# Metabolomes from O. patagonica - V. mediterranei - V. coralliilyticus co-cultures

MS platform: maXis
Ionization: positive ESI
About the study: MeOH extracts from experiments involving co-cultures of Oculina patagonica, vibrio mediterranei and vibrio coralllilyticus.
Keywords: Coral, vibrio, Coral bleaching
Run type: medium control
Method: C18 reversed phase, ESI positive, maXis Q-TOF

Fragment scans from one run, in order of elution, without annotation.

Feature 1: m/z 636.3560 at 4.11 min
m/z: 595.6802; 584.3217; 583.3203; 555.3270; 491.2555; 472.2885; 455.2614; 427.2762; 405.2118; 391.2235; 389.2214; 358.2290; 343.1897; 342.1906; 326.2028; 292.1581; 265.1519; 245.1224; 242.1486; 235.1513; 229.1540; 227.1012; 199.1498; 199.1067; 171.1505; 166.0876; 120.0844; 101.0582
RelativeIntensity: 192; 411; 999; 188; 472; 237; 426; 215; 270; 199; 199; 171; 169; 188; 284; 227; 184; 206; 171; 167; 550; 880; 541; 476; 755; 399; 180; 163

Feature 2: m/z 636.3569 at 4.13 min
m/z: 584.3377; 583.3255; 524.2859; 491.2429; 489.2712; 486.2692; 455.2650; 391.2333; 376.1885; 373.1852; 342.1844; 341.1952; 338.1328; 329.1268; 292.1650; 265.1563; 261.1260; 245.1303; 229.1563; 227.1029; 217.1353; 185.1670; 171.1519; 167.0884; 166.0865; 136.0690; 120.0790; 116.0682
RelativeIntensity: 342; 999; 238; 330; 204; 323; 355; 235; 289; 283; 298; 201; 204; 432; 208; 201; 326; 207; 275; 742; 248; 230; 231; 202; 570; 206; 505; 488

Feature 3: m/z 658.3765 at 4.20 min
m/z: 650.3888; 584.3409; 583.3191; 566.2958; 486.2700; 472.2945; 456.2743; 455.2653; 453.2261; 428.2721; 427.2676; 424.7477; 415.7475; 410.7450; 391.2448; 358.2143; 355.1590; 344.1784; 342.1850; 314.1829; 296.2041; 246.1125; 245.1164; 229.1555; 217.1376; 211.1432; 195.1132; 169.1345
RelativeIntensity: 77; 107; 182; 58; 57; 92; 77; 269; 80; 67; 63; 64; 88; 80; 53; 88; 63; 116; 185; 61; 117; 170; 999; 108; 77; 56; 83; 65

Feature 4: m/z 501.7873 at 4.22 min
m/z: 473.2807; 430.6882; 430.1807; 399.1826; 357.1524; 341.1446; 319.1876; 308.1902; 277.1539; 273.1200; 259.1889; 240.1708; 239.1792; 237.1324; 229.1546; 229.1228; 217.1418; 211.1411; 199.1283; 185.0721; 184.1591; 183.1482; 181.1333; 155.0906; 154.0667; 136.0741; 127.0900; 115.0840
RelativeIntensity: 225; 114; 131; 144; 143; 127; 114; 166; 193; 168; 113; 247; 126; 111; 999; 120; 144; 219; 118; 122; 159; 255; 116; 113; 118; 203; 147; 200

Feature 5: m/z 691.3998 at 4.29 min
m/z: 650.3983; 638.3675; 584.3255; 583.3271; 573.3511; 561.3177; 523.8120; 486.2716; 473.2898; 455.2637; 454.2247; 427.2675; 425.2515; 391.2378; 345.1849; 344.1843; 343.1854; 342.1859; 326.1703; 245.1259; 245.1097; 229.1523; 229.1156; 227.1049; 211.1455; 199.1072; 183.1473; 120.0807
RelativeIntensity: 149; 135; 343; 973; 156; 171; 168; 135; 213; 420; 166; 135; 170; 212; 257; 999; 169; 189; 164; 170; 143; 204; 209; 307; 178; 252; 136; 242

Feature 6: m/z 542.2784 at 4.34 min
m/z: 475.2096; 466.2285; 447.2251; 438.2494; 437.2104; 409.2029; 408.1904; 365.2179; 338.2259; 337.2302; 312.1614; 288.1514; 284.1583; 261.1274; 245.1343; 240.1708; 230.1585; 229.1596; 217.1359; 213.0887; 211.1484; 184.1525; 183.1473; 172.1107; 167.0738; 155.0846; 148.0681; 136.0761
RelativeIntensity: 341; 497; 247; 253; 215; 223; 366; 241; 261; 380; 210; 194; 316; 217; 338; 278; 191; 347; 197; 536; 203; 319; 999; 192; 188; 370; 204; 546

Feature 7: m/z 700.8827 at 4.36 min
m/z: 627.3334; 613.3591; 611.3513; 583.3204; 512.3027; 498.2748; 457.2314; 441.0740; 440.1913; 408.1948; 399.1976; 385.2328; 383.2257; 371.2032; 310.2121; 302.1543; 287.1733; 286.1753; 284.1337; 245.1203; 231.1581; 231.0954; 230.1592; 229.1546; 223.1437; 211.1406; 155.0795; 120.0789
RelativeIntensity: 155; 110; 242; 92; 84; 75; 78; 91; 74; 115; 78; 78; 999; 81; 165; 107; 82; 285; 75; 187; 109; 86; 112; 938; 87; 210; 192; 74

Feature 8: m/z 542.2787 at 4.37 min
m/z: 484.3035; 475.2202; 466.2279; 448.2231; 447.2214; 437.2141; 365.2187; 353.2095; 342.1833; 338.2304; 337.2248; 329.1874; 314.1666; 312.1555; 302.1452; 284.1601; 261.1190; 252.1351; 245.1283; 214.0873; 213.0872; 187.1057; 183.1492; 172.1078; 167.0819; 155.0833; 136.0759; 116.0685
RelativeIntensity: 216; 744; 231; 238; 367; 299; 247; 176; 201; 204; 999; 177; 220; 528; 192; 359; 186; 299; 489; 183; 613; 175; 816; 164; 307; 715; 897; 215

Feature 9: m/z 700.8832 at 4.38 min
m/z: 667.0209; 644.0179; 627.3556; 612.3513; 611.3716; 583.3565; 563.2811; 530.2913; 512.2837; 484.2916; 412.2514; 383.2296; 376.1853; 344.1861; 326.2139; 310.2164; 286.1751; 270.1412; 245.1151; 230.1566; 229.1584; 217.1355; 217.1135; 211.1423; 183.1512; 155.0792; 136.0748; 127.0866
RelativeIntensity: 129; 197; 351; 166; 251; 231; 134; 217; 162; 143; 131; 999; 166; 123; 112; 154; 304; 128; 314; 148; 945; 257; 167; 145; 210; 284; 167; 176

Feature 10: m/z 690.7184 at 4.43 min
m/z: 682.3892; 638.3522; 611.3713; 584.3336; 583.3197; 562.2528; 556.3057; 555.3277; 537.3076; 516.8400; 455.2688; 428.2678; 426.2662; 408.1736; 395.2690; 356.1383; 355.1664; 342.1972; 342.1740; 286.1545; 246.1188; 245.1126; 235.1479; 229.1532; 217.1348; 213.1194; 120.0801; 118.0864
RelativeIntensity: 176; 204; 123; 196; 779; 162; 124; 225; 218; 140; 281; 139; 146; 166; 129; 140; 151; 199; 162; 129; 152; 999; 137; 251; 156; 125; 204; 125

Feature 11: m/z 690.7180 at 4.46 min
m/z: 644.3297; 638.3536; 602.0373; 600.7112; 583.3113; 546.2544; 519.2965; 516.8210; 497.7301; 492.3091; 484.1788; 472.2979; 427.2609; 342.1898; 322.8760; 319.6710; 306.1799; 288.9148; 284.1381; 254.1550; 251.1620; 245.1108; 229.1559; 215.1149; 181.0851; 169.1343; 132.1013; 130.0882
RelativeIntensity: 201; 315; 179; 165; 410; 165; 167; 175; 215; 169; 177; 275; 296; 188; 184; 182; 175; 163; 194; 165; 251; 927; 999; 198; 205; 216; 182; 186

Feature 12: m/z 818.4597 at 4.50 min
m/z: 816.5591; 816.3956; 712.4225; 711.4191; 710.4200; 682.4279; 665.3845; 611.3597; 584.3227; 583.3269; 554.3480; 519.2302; 512.2910; 473.2638; 472.2884; 455.2748; 401.2127; 373.2002; 346.1940; 345.1831; 344.1798; 343.1802; 326.1725; 310.2144; 303.1595; 228.1050; 227.1018; 211.1497
RelativeIntensity: 50; 48; 47; 150; 318; 132; 48; 81; 79; 255; 46; 60; 115; 58; 62; 54; 58; 64; 52; 185; 999; 55; 46; 86; 50; 54; 370; 60

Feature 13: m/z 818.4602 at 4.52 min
m/z: 749.3398; 745.2383; 712.4326; 711.4255; 710.4146; 683.4428; 682.7066; 682.4229; 670.9979; 611.3533; 583.3367; 563.3486; 561.2651; 553.3540; 515.9560; 455.2655; 409.2938; 344.1801; 342.1832; 326.1696; 323.0844; 310.2170; 275.0850; 268.1007; 245.1333; 230.1241; 227.1045; 183.1569
RelativeIntensity: 199; 133; 133; 380; 400; 138; 188; 156; 146; 237; 171; 201; 150; 156; 148; 181; 161; 999; 160; 204; 163; 257; 163; 188; 138; 163; 281; 150

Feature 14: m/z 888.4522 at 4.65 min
m/z: 873.5789; 866.4918; 803.4437; 783.5565; 697.3315; 671.3497; 660.2921; 644.0095; 635.3510; 633.6138; 583.3334; 492.6963; 478.2331; 458.2859; 424.0424; 407.2638; 383.3089; 383.2253; 365.2248; 364.1470; 359.1634; 286.1796; 280.2120; 245.1230; 229.1571; 211.1501; 189.1282; 155.0868
RelativeIntensity: 160; 166; 202; 160; 210; 166; 159; 329; 210; 153; 174; 151; 160; 153; 157; 151; 187; 999; 256; 164; 222; 346; 201; 289; 804; 210; 206; 162

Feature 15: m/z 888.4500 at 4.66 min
m/z: 851.5404; 700.8102; 672.3139; 665.2471; 606.7366; 583.3618; 577.9794; 524.3231; 482.3287; 455.0120; 453.9118; 399.2060; 383.2247; 364.1238; 360.1597; 359.1589; 344.1782; 344.1383; 337.2198; 289.0945; 287.1744; 286.1776; 263.0773; 242.1484; 229.1539; 227.1043; 224.1356; 212.1079
RelativeIntensity: 132; 198; 162; 122; 181; 222; 137; 132; 182; 155; 156; 139; 999; 177; 179; 434; 276; 120; 134; 135; 146; 189; 146; 151; 401; 255; 170; 191

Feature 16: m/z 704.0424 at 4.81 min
m/z: 681.3446; 676.7842; 666.0377; 647.8264; 645.0244; 644.0101; 630.7229; 609.0020; 600.9835; 591.0001; 580.9011; 522.7079; 447.2043; 438.1482; 393.1668; 356.0993; 326.1950; 294.9687; 288.9848; 259.0994; 249.0787; 249.0352; 244.1370; 183.1492; 170.0584; 157.1243; 141.0126; 133.9752
RelativeIntensity: 55; 62; 61; 53; 145; 999; 58; 57; 63; 60; 54; 69; 66; 90; 54; 110; 63; 59; 96; 66; 60; 72; 69; 86; 77; 107; 68; 92

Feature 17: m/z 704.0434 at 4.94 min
m/z: 702.2269; 667.3434; 645.0011; 644.0076; 642.0340; 621.9855; 618.9722; 617.8944; 610.3467; 602.0365; 586.1161; 575.7325; 560.7170; 555.7454; 539.9581; 536.7408; 522.9648; 475.0774; 432.8002; 423.8398; 385.9521; 376.1895; 353.1311; 329.2267; 261.1265; 246.1181; 188.1440; 187.8144
RelativeIntensity: 116; 68; 145; 999; 103; 52; 73; 53; 113; 69; 62; 86; 95; 77; 59; 64; 65; 66; 138; 62; 108; 129; 113; 106; 197; 129; 91; 101

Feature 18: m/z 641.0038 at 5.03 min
m/z: 639.3531; 622.0171; 619.9069; 602.0186; 598.2215; 584.2997; 524.2758; 523.2853; 518.4713; 487.6938; 435.1038; 410.7772; 405.7170; 401.1977; 384.1936; 379.0236; 375.2163; 370.8325; 326.0158; 299.1479; 267.1229; 245.1414; 243.1537; 227.1130; 215.0953; 157.0606; 107.0913; 98.0640
RelativeIntensity: 198; 225; 189; 999; 245; 139; 234; 171; 213; 239; 183; 151; 254; 160; 266; 183; 186; 154; 234; 154; 148; 254; 183; 174; 174; 160; 245; 257

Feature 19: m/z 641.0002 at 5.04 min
m/z: 641.0048; 639.3684; 639.0005; 622.0390; 603.0114; 602.0195; 601.9639; 593.2173; 558.7950; 530.9861; 519.9979; 506.3918; 499.9923; 498.8245; 488.9829; 486.6769; 476.9629; 462.3435; 418.9990; 403.0113; 393.8183; 343.9047; 342.0671; 325.1748; 302.0935; 185.0422; 164.9202; 107.0853
RelativeIntensity: 317; 295; 166; 196; 513; 999; 160; 171; 177; 168; 160; 212; 166; 218; 163; 190; 210; 265; 160; 237; 188; 179; 212; 174; 166; 221; 166; 276

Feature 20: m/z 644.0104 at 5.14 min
m/z: 644.0139; 641.0103; 605.0653; 604.0687; 602.0249; 552.2112; 501.0186; 470.2001; 423.9899; 421.9815; 393.2271; 376.9866; 357.0759; 353.1911; 332.0262; 327.1243; 314.1725; 275.0211; 235.1097; 232.9843; 230.9796; 227.9547; 211.1511; 207.0255; 195.1397; 178.0945; 143.0823; 136.0071
RelativeIntensity: 999; 119; 127; 125; 413; 156; 125; 116; 105; 136; 191; 116; 107; 116; 112; 129; 160; 187; 114; 105; 136; 151; 184; 134; 121; 162; 130; 184

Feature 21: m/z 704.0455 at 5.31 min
m/z: 656.3372; 644.0120; 639.0318; 605.0067; 603.0128; 602.2314; 594.6738; 593.9535; 581.0212; 553.7150; 546.9736; 544.9803; 543.9000; 530.7463; 493.0901; 471.0386; 450.9907; 420.1830; 370.9592; 322.1792; 285.0027; 280.1658; 257.1900; 238.9927; 238.9481; 200.1407; 154.9416; 133.1065
RelativeIntensity: 58; 999; 113; 97; 63; 79; 67; 130; 81; 102; 67; 80; 58; 67; 51; 85; 71; 84; 66; 75; 75; 131; 59; 71; 131; 150; 94; 102

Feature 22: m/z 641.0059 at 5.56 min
m/z: 641.0063; 622.0317; 602.0905; 602.0231; 595.7179; 583.0150; 560.9333; 560.7736; 560.0168; 531.0150; 518.9463; 508.0061; 502.8190; 476.0233; 454.9391; 419.7169; 398.0614; 388.9849; 340.7853; 293.0143; 259.8931; 239.2397; 229.1539; 226.8260; 217.1459; 215.1173; 142.0014; 129.0169
RelativeIntensity: 999; 218; 295; 785; 173; 168; 336; 164; 150; 154; 331; 191; 254; 359; 377; 313; 363; 281; 363; 286; 318; 259; 286; 327; 368; 409; 259; 318

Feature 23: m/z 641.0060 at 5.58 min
m/z: 621.0089; 619.9667; 602.0203; 601.9825; 582.0197; 565.0784; 565.0233; 556.9239; 555.2986; 554.8203; 551.8175; 547.8874; 518.1927; 518.0610; 518.0063; 460.9809; 455.0029; 438.8405; 423.1022; 351.0095; 343.9980; 307.1758; 295.7583; 251.1543; 210.8924
RelativeIntensity: 210; 312; 999; 232; 294; 165; 352; 205; 268; 268; 165; 406; 219; 232; 415; 277; 138; 272; 201; 352; 250; 348; 277; 277; 459

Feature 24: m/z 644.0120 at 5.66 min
m/z: 644.0115; 637.9778; 635.4072; 604.0195; 602.0273; 591.0572; 555.3245; 537.9969; 519.9955; 518.9075; 516.7242; 500.8494; 477.0095; 455.9927; 451.2237; 439.7992; 427.0935; 424.9843; 414.8490; 397.0214; 373.9642; 330.8954; 323.1775; 293.0229; 281.0505; 256.9835; 231.0143; 182.0631
RelativeIntensity: 999; 133; 100; 114; 185; 120; 151; 104; 102; 118; 90; 98; 122; 102; 177; 114; 110; 94; 71; 135; 118; 235; 137; 131; 133; 133; 147; 196

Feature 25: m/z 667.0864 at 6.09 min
m/z: 627.0588; 623.0351; 622.9495; 622.1217; 622.0309; 619.9645; 608.9863; 601.9971; 585.0160; 558.2010; 558.0519; 542.2955; 540.0031; 538.0301; 537.9952; 502.8979; 477.9814; 475.9819; 443.9381; 415.9709; 404.9692; 374.0282; 353.9505; 351.9490; 298.9892; 291.9824; 224.9790; 186.9595
RelativeIntensity: 25; 184; 24; 32; 999; 21; 24; 24; 23; 21; 22; 25; 165; 23; 25; 27; 56; 22; 30; 28; 23; 23; 20; 23; 24; 26; 37; 27

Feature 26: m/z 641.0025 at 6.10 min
m/z: 602.0244; 577.3196; 561.1064; 545.2113; 520.7260; 518.0233; 512.9584; 500.6992; 481.5757; 476.9875; 405.0829; 382.3382; 367.1116; 354.8641; 316.9491; 248.8049; 242.0530; 224.9543; 168.9683
RelativeIntensity: 999; 106; 184; 293; 147; 197; 150; 87; 359; 172; 178; 165; 212; 306; 91; 137; 97; 234; 272

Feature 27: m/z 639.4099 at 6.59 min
m/z: 639.4045; 637.2328; 605.2502; 601.2835; 600.9871; 558.0085; 550.1192; 548.2304; 542.0128; 535.1027; 504.8301; 504.1167; 474.0395; 451.9922; 443.9476; 438.9239; 403.9786; 368.0405; 312.2970; 308.8739; 265.9054; 221.0356; 121.9802
RelativeIntensity: 999; 98; 63; 132; 72; 103; 141; 61; 135; 107; 114; 89; 119; 110; 89; 76; 96; 72; 121; 72; 105; 154; 87

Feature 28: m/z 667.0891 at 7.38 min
m/z: 665.4190; 626.3221; 623.1116; 623.0317; 622.9540; 622.1462; 622.0297; 621.9658; 604.7614; 558.0181; 539.9935; 480.9908; 442.2599; 423.9623; 413.9754; 409.8231; 394.9542; 375.1447; 349.9616; 335.1512; 300.1100; 290.2225; 256.0429; 203.1957; 125.9755
RelativeIntensity: 42; 42; 95; 138; 95; 65; 999; 69; 72; 49; 149; 88; 93; 96; 59; 103; 103; 67; 59; 55; 116; 99; 56; 99; 79

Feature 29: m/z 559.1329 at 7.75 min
m/z: 559.1333; 363.1482; 350.8350; 301.2267; 301.0635; 288.0139; 287.0055; 285.0132; 283.0449; 282.0485; 243.8447; 230.0498; 226.0693; 225.0611; 225.0340; 224.0650; 223.0830; 181.1622; 148.0637
RelativeIntensity: 999; 95; 116; 175; 161; 169; 204; 132; 202; 173; 87; 151; 175; 114; 173; 215; 182; 128; 182

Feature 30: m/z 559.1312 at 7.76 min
m/z: 559.1288; 405.7530; 387.2503; 360.9861; 359.0792; 357.0621; 348.8729; 315.1536; 301.2114; 301.0603; 299.0616; 287.0015; 286.0006; 285.0266; 283.0702; 266.9911; 263.1316; 245.0500; 233.7693; 225.0865; 225.0557; 225.0435; 224.0610; 210.0140; 209.0329; 208.0238; 99.9871
RelativeIntensity: 999; 89; 71; 83; 120; 167; 114; 74; 74; 102; 108; 122; 117; 78; 121; 105; 60; 86; 102; 125; 158; 133; 77; 185; 100; 96; 170

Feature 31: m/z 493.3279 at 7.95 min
m/z: 493.3307; 490.7294; 460.3318; 450.8312; 446.8098; 357.0977; 319.8250; 316.7519; 266.1141; 198.8670; 184.8868
RelativeIntensity: 999; 49; 60; 122; 90; 129; 189; 150; 165; 221; 191

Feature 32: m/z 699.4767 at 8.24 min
m/z: 697.4958; 697.4007; 697.3479; 696.3735; 679.4565; 658.9910; 544.0441; 533.1943; 532.0959; 484.1258; 410.9472; 404.9905; 376.7977; 369.7830; 342.7687; 336.9905; 333.1386; 331.0205; 286.8303; 160.0890; 158.1293
RelativeIntensity: 374; 522; 417; 365; 443; 643; 495; 547; 513; 400; 513; 452; 522; 556; 843; 678; 356; 738; 469; 800; 999

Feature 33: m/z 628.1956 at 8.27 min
m/z: 625.0395; 608.0360; 484.1148; 415.2313; 372.1039; 361.0512; 360.0322; 359.0245; 357.0711; 356.0697; 355.0732; 354.0333; 301.0652; 300.0637; 299.0647; 287.0028; 286.0007; 285.0151; 284.0582; 283.0497; 281.0521; 267.0030; 225.0423; 224.0644; 223.1048; 223.0650; 186.1223; 153.0026
RelativeIntensity: 231; 109; 177; 130; 113; 131; 184; 163; 222; 441; 744; 130; 119; 122; 346; 113; 109; 394; 124; 400; 226; 137; 320; 180; 160; 999; 128; 128

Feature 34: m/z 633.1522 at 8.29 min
m/z: 633.1491; 601.8262; 425.3559; 422.1714; 421.1264; 384.9840; 373.2905; 361.0381; 359.0229; 356.0673; 355.0580; 343.0105; 318.9047; 304.8465; 300.9920; 300.0687; 299.0796; 287.0056; 261.0768; 252.2255; 230.1949; 225.0652; 208.0325; 162.8814; 146.9190; 109.1030
RelativeIntensity: 999; 94; 85; 88; 88; 75; 103; 129; 172; 134; 131; 80; 68; 58; 121; 81; 111; 121; 81; 171; 121; 80; 50; 99; 73; 133

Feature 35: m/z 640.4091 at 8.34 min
m/z: 640.4073; 625.5787; 605.5237; 504.0005; 502.6813; 490.9626; 486.0914; 469.1955; 412.9916; 408.9679; 391.3177; 346.7762; 307.1828; 305.9736; 303.1889; 302.8468; 296.9358; 284.8117; 273.0977; 241.8774; 184.8854; 171.0976; 163.9088; 98.0339; 96.9436
RelativeIntensity: 999; 91; 144; 79; 100; 109; 105; 96; 107; 110; 172; 67; 130; 88; 103; 112; 168; 105; 121; 180; 203; 137; 142; 140; 140

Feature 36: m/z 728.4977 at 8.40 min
m/z: 728.4987; 689.1349; 684.9595; 643.9268; 617.9540; 613.3690; 589.2989; 538.3504; 514.2715; 483.3691; 461.0014; 446.2207; 443.4984; 411.8544; 400.8991; 370.9499; 351.2191; 346.7914; 342.7623; 327.9594; 326.8631; 324.0643; 320.0021; 272.9333; 239.0989; 217.0820; 216.9227; 181.9026
RelativeIntensity: 999; 55; 115; 128; 105; 70; 88; 155; 93; 96; 58; 73; 95; 106; 101; 101; 90; 71; 93; 113; 118; 115; 58; 130; 128; 128; 165; 75

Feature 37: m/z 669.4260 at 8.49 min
m/z: 669.4261; 667.4694; 667.3091; 663.1141; 624.0190; 623.1244; 623.0273; 622.0292; 531.4422; 504.9446; 459.0891; 421.9839; 405.0277; 384.7307; 383.7975; 370.9903; 343.7786; 342.7677; 319.2088; 284.8235; 261.1433; 255.1527; 250.1737; 172.9836; 153.0619; 149.0392; 140.9067; 117.9892
RelativeIntensity: 999; 110; 106; 117; 153; 75; 243; 836; 144; 125; 89; 86; 98; 106; 91; 90; 73; 100; 83; 241; 83; 98; 121; 147; 108; 87; 153; 81

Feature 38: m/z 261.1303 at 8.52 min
m/z: 219.1136; 193.8861; 176.1425; 167.0779
RelativeIntensity: 870; 999; 316; 574

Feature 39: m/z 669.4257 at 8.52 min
m/z: 669.4255; 623.0355; 622.0287; 540.0242; 536.4241; 494.3860; 491.0466; 485.3725; 470.0016; 455.8923; 424.8807; 422.7232; 387.1828; 371.9540; 359.9139; 352.9974; 342.7712; 317.8743; 304.9708; 302.9100; 301.7871; 301.0734; 291.1164; 285.8098; 284.8159; 283.2745; 252.8911; 165.9207
RelativeIntensity: 191; 176; 999; 43; 41; 52; 75; 59; 73; 78; 61; 44; 36; 62; 46; 71; 55; 100; 65; 94; 77; 62; 61; 87; 165; 78; 75; 84

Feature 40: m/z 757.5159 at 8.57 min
m/z: 757.5151; 619.5677; 617.5648; 591.0619; 551.0162; 547.6498; 546.6414; 530.9084; 506.6841; 490.1767; 476.2842; 457.2694; 449.1804; 447.7169; 426.8578; 397.0251; 365.1448; 314.9938; 300.8116; 291.2111; 285.8154; 284.8251; 251.1301; 245.1370; 239.0975; 206.8913; 190.9039; 173.0830
RelativeIntensity: 999; 90; 83; 58; 52; 100; 69; 48; 109; 61; 53; 53; 71; 56; 139; 67; 101; 75; 49; 126; 66; 92; 106; 75; 73; 101; 184; 114

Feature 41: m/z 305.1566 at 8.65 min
m/z: 305.1596; 288.0311; 263.7601; 228.8703; 186.0902; 171.0117; 121.0134
RelativeIntensity: 999; 121; 55; 122; 86; 104; 80

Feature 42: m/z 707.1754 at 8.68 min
m/z: 707.1697; 670.2535; 641.0358; 604.3977; 601.3759; 543.1171; 521.7551; 518.9886; 473.2473; 462.3431; 455.2544; 431.0925; 420.8129; 373.0950; 369.7873; 361.0467; 360.0266; 358.0618; 357.0626; 344.9716; 343.0387; 343.0100; 302.0570; 301.0527; 284.8206; 283.0376; 226.0445; 223.0660
RelativeIntensity: 999; 58; 27; 25; 29; 36; 26; 61; 52; 28; 37; 42; 39; 47; 63; 39; 50; 46; 109; 28; 32; 29; 32; 28; 32; 27; 60; 38

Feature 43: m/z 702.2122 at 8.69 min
m/z: 698.9595; 698.4318; 445.1250; 430.0886; 429.0888; 372.1000; 371.1000; 360.0296; 359.0240; 357.0734; 356.0666; 355.0715; 341.0168; 300.0629; 299.0589; 287.0143; 285.0068; 282.0500; 281.0497; 266.9992; 224.0670; 223.0591; 207.0287; 198.8707; 182.8671; 173.0760; 169.0266; 167.0547
RelativeIntensity: 92; 82; 140; 100; 266; 128; 218; 120; 249; 270; 229; 999; 148; 136; 395; 76; 434; 130; 125; 147; 165; 542; 84; 81; 77; 84; 85; 107

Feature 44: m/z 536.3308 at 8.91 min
m/z: 453.7836; 443.3891; 433.2391; 421.2766; 421.2194; 389.2384; 387.2328; 367.1862; 366.1616; 365.1648; 331.2399; 318.7714; 311.1167; 310.1106; 309.1079; 309.0781; 303.2979; 283.2870; 282.2764; 270.0985; 254.0437; 253.0467; 252.0459; 237.0408; 211.0938; 201.0105; 198.8594; 179.0350
RelativeIntensity: 188; 163; 203; 321; 298; 163; 139; 150; 184; 559; 186; 139; 184; 275; 999; 158; 190; 201; 310; 135; 321; 741; 137; 127; 222; 180; 139; 226

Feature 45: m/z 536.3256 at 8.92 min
m/z: 509.2795; 436.0614; 421.2321; 368.1556; 366.1721; 365.1669; 361.7991; 355.0820; 327.1220; 325.7908; 309.1028; 307.9293; 303.3015; 293.1013; 284.2872; 283.2848; 282.2773; 282.2469; 281.2850; 280.9809; 273.7834; 254.0270; 253.0436; 237.1203; 201.8626; 188.0224; 152.0512; 120.0624
RelativeIntensity: 107; 84; 119; 98; 123; 748; 87; 75; 69; 126; 999; 107; 93; 125; 84; 124; 160; 114; 78; 101; 80; 149; 455; 78; 97; 84; 87; 120

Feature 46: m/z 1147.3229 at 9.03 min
m/z: 982.4070; 785.5158; 594.1476; 468.7075; 446.1219; 445.1151; 445.1029; 431.0934; 429.0844; 415.0365; 387.7415; 373.1078; 372.1018; 371.0991; 359.0282; 358.0858; 357.0624; 356.0823; 355.0674; 341.0219; 301.0626; 299.0926; 299.0612; 297.0870; 281.0496; 267.0022; 250.1681; 190.9037
RelativeIntensity: 131; 131; 151; 175; 312; 314; 269; 167; 247; 479; 165; 169; 302; 506; 135; 157; 497; 243; 999; 285; 149; 261; 444; 175; 247; 177; 151; 228

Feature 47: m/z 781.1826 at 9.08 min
m/z: 781.1906; 777.9888; 549.7585; 485.0037; 430.1044; 429.0980; 421.0002; 371.1103; 360.0336; 359.0826; 358.0631; 357.0745; 356.0679; 356.0075; 355.0742; 343.0180; 341.0219; 307.0623; 299.0624; 285.9770; 281.1146; 281.0486; 225.0382; 221.0846; 208.0252; 180.8908; 167.0568; 151.0322
RelativeIntensity: 999; 27; 28; 25; 35; 27; 25; 26; 33; 35; 40; 31; 152; 25; 118; 37; 27; 28; 41; 25; 32; 31; 24; 37; 28; 29; 35; 40

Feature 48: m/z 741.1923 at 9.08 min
m/z: 430.0864; 416.0479; 415.0325; 361.0172; 360.0200; 359.0283; 355.0670; 345.9705; 344.9742; 342.0167; 341.0285; 326.9749; 324.9926; 300.0586; 299.0585; 285.0096; 283.0475; 282.0473; 281.0538; 266.9926; 240.0960; 239.0951; 225.0406; 221.0843; 207.0267; 167.0569; 149.0470; 147.0660
RelativeIntensity: 104; 91; 218; 98; 105; 405; 352; 100; 241; 217; 148; 106; 101; 219; 999; 104; 192; 183; 476; 87; 135; 451; 181; 119; 108; 233; 559; 332

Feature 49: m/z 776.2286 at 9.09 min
m/z: 512.9180; 445.1071; 430.0861; 429.0910; 372.1028; 371.1117; 371.0454; 366.1509; 360.0244; 359.0293; 358.0975; 356.0728; 355.0739; 342.0224; 341.0223; 301.0644; 300.0617; 299.1210; 299.0604; 297.0763; 285.0087; 281.0505; 266.9954; 225.0434; 223.0654; 203.1299; 149.0670; 149.0435
RelativeIntensity: 58; 57; 77; 198; 85; 180; 61; 59; 96; 234; 72; 270; 999; 121; 300; 58; 142; 66; 175; 63; 116; 216; 69; 66; 277; 56; 67; 79

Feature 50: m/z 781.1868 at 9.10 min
m/z: 781.1883; 698.9530; 613.2770; 503.1143; 446.1436; 444.9706; 415.2727; 374.0992; 361.0168; 358.0680; 357.0645; 356.0676; 355.0655; 341.0068; 301.0635; 299.0666; 284.8142; 284.0582; 283.0550; 281.0640; 274.8404; 225.0683; 223.0685; 190.9008; 188.0196; 168.0517; 133.1018; 111.0701
RelativeIntensity: 999; 70; 28; 28; 30; 28; 29; 33; 41; 97; 92; 95; 150; 44; 101; 74; 39; 31; 50; 32; 31; 29; 88; 28; 33; 30; 37; 42

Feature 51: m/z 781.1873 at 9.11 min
m/z: 781.1907; 638.8307; 447.1208; 444.9422; 384.9960; 371.6791; 361.0198; 359.0222; 355.0881; 355.0556; 344.0042; 343.0141; 286.0165; 269.9921; 264.2007; 262.8363; 242.8567; 239.0982; 237.2195; 229.1418; 223.0677; 219.0306; 209.1251; 189.0765; 187.0721; 167.0613; 149.0443; 148.0694
RelativeIntensity: 999; 75; 88; 100; 97; 93; 100; 117; 90; 91; 107; 86; 91; 121; 112; 107; 118; 78; 105; 98; 225; 122; 73; 122; 92; 91; 95; 93
